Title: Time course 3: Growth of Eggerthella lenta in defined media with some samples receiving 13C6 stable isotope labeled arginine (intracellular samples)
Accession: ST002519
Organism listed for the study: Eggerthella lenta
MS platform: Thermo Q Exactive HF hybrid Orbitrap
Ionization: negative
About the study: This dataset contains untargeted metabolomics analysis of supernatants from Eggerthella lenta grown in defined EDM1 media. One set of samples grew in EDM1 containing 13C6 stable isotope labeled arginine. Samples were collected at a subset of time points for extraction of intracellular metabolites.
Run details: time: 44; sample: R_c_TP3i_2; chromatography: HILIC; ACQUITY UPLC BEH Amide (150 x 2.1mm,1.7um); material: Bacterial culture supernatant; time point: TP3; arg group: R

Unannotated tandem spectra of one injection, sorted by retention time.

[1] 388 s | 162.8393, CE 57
[162.8392,999]; [162.8745,15]; [162.8068,9]

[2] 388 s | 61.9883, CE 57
[61.9883,999]

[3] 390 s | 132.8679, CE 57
[132.8679,999]; [107.0360,6]

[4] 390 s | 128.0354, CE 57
[128.0354,999]; [96.3837,53]

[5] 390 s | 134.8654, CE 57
[134.8654,999]; [134.8959,18]; [134.8413,16]; [134.0480,7]

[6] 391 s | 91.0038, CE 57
[50.5905,999]; [68.5658,846]; [76.3670,818]

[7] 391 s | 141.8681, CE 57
[141.8682,999]; [118.4250,54]

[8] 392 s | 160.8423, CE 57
[160.8423,999]; [160.8761,15]; [160.7992,10]

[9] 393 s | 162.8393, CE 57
[162.8392,999]; [61.9883,6]

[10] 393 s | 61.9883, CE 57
[61.9883,999]

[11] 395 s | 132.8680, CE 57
[132.8679,999]; [132.8925,19]; [133.0665,13]; [132.8368,10]

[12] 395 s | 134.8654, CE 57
[134.8655,999]; [134.8939,47]; [134.8338,15]; [134.0476,14]

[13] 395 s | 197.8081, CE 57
[162.8391,999]; [197.8080,837]; [160.8422,378]; [162.8724,18]; [162.7968,14]

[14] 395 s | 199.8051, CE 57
[199.8051,999]; [162.8392,858]; [164.8362,777]; [162.8732,15]; [164.8705,12]

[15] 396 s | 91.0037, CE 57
[54.0625,999]; [50.9453,689]; [71.8995,688]; [54.9836,677]; [66.0229,674]; [70.0397,576]; [70.8914,561]

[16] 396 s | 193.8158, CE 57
[158.8467,999]; [193.8156,574]; [158.8830,14]; [158.8226,11]

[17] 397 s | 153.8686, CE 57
[153.8686,999]; [118.8996,39]

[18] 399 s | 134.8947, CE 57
[134.8947,999]; [99.9258,206]

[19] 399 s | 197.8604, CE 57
[162.8392,999]; [160.8422,384]; [162.8049,15]

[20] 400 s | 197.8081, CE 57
[162.8392,999]; [197.8082,700]; [160.8422,374]; [162.8731,18]

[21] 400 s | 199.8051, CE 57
[162.8392,999]; [199.8052,989]; [164.8362,927]; [162.8720,13]; [164.7964,12]; [162.7993,12]

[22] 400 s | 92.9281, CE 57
[92.9280,999]; [77.9026,57]; [82.6386,57]; [66.4803,57]; [76.0499,57]

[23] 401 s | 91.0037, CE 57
[76.5974,999]; [59.1529,956]; [77.8862,894]; [68.7541,871]; [53.9247,866]; [51.3377,815]

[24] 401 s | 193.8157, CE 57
[158.8468,999]; [193.8157,580]; [158.8866,16]; [158.8153,15]

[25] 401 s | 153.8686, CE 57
[153.8687,999]; [118.8998,51]

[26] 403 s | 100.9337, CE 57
[99.9259,999]; [100.9260,40]; [99.9053,18]; [100.9332,12]; [99.9496,6]

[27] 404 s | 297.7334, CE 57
[134.8948,999]; [136.8917,369]; [243.8820,155]; [99.9258,152]; [297.7336,125]; [261.8929,117]; [202.8869,66]; [141.8679,52]; [184.8765,40]; [159.8791,39]; [220.8527,37]; [185.8403,19]; [177.8449,18]; [134.8698,17]; [157.8623,15]; [134.9266,14]; [132.9000,14]; [94.9364,10]

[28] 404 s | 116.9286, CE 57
[116.9286,999]; [99.9259,634]; [73.0295,225]; [100.9262,25]; [99.0089,24]; [99.9058,11]

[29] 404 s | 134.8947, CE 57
[134.8948,999]; [99.9259,222]; [100.9260,9]; [97.9314,6]

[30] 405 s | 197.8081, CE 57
[197.8082,999]; [162.8393,696]; [160.8422,256]; [162.8000,8]

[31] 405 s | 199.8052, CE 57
[199.8052,999]; [162.8392,975]; [164.8362,898]; [99.9259,67]; [164.8019,16]; [162.8061,15]; [162.8818,12]

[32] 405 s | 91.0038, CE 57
[85.5234,999]; [50.6069,970]; [74.1578,954]; [60.3155,953]; [70.8319,936]; [67.6798,929]; [57.5557,843]

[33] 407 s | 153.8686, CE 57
[153.8687,999]; [118.8998,43]

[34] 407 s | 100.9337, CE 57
[100.9337,999]; [81.9865,111]; [64.8917,108]

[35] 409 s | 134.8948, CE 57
[134.8948,999]; [99.9258,147]; [82.9206,44]; [93.0911,40]

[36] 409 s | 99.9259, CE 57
[99.9259,999]; [99.9469,15]

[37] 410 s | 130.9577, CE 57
[118.5142,999]; [79.1002,879]; [67.7456,773]

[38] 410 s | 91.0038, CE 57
[54.9726,999]; [79.2055,809]

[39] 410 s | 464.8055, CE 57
[128.9595,999]; [212.9209,102]; [118.1161,50]; [356.6990,48]; [92.9572,47]; [104.9023,45]; [200.1165,42]

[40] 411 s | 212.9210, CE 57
[63.9624,999]; [64.9703,849]; [128.9596,522]; [141.0016,307]; [92.0507,124]; [148.1141,124]; [146.0972,121]; [136.0435,97]; [116.8412,85]; [184.8710,80]; [142.0043,78]; [163.8797,77]; [74.0607,73]

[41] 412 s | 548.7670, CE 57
[128.9597,999]; [296.8822,195]; [212.9219,98]; [231.1179,40]

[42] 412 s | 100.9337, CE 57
[100.9332,999]; [84.9446,588]

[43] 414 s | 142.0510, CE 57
[142.0509,999]; [113.9255,734]; [118.4233,526]; [116.6750,502]; [94.7769,500]; [116.5815,437]; [73.8246,434]; [110.9595,417]; [59.1265,413]

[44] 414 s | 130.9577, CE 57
[103.1470,999]; [116.4024,938]; [70.9680,914]; [121.9229,801]; [104.0186,800]; [107.6863,737]

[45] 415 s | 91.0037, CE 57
[74.7604,999]; [59.1454,994]

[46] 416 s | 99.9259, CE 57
[99.9259,999]

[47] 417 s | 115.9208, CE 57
[99.9260,999]; [115.9209,743]; [98.0250,421]; [73.0295,277]; [72.0456,210]

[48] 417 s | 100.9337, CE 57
[99.9258,999]; [100.9259,44]; [100.9337,16]

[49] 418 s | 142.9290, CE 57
[113.9265,999]; [100.1892,142]; [81.5002,138]; [58.7954,133]; [61.7572,128]

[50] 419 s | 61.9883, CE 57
[61.9883,999]

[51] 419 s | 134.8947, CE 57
[134.8947,999]; [99.9258,257]; [104.9111,19]; [68.0886,18]

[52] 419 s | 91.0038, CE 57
[77.4257,999]

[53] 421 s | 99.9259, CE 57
[99.9259,999]; [99.9057,17]

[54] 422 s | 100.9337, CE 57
[99.9259,999]; [100.9259,47]; [100.9336,34]

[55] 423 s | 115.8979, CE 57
[99.9259,999]; [98.0247,113]; [73.0294,96]; [72.0453,53]

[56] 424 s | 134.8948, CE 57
[134.8948,999]; [99.9259,201]; [100.9260,11]

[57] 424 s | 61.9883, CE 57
[61.9883,999]

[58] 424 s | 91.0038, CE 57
[71.9770,999]; [83.9845,980]; [57.9020,932]; [59.9799,876]; [83.0409,858]; [65.9888,856]; [83.0712,853]

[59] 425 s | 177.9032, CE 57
[177.9032,999]; [99.9259,200]; [100.9262,10]; [109.9500,9]

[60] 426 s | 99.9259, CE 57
[99.9259,999]; [99.9056,16]

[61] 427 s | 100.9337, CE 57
[100.9336,999]; [83.9806,102]

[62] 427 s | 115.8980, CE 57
[99.9259,999]; [98.0250,70]; [73.0296,65]; [72.0458,47]

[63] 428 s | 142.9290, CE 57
[113.9263,999]; [99.9258,220]; [97.9314,170]; [71.0508,68]; [119.0430,60]
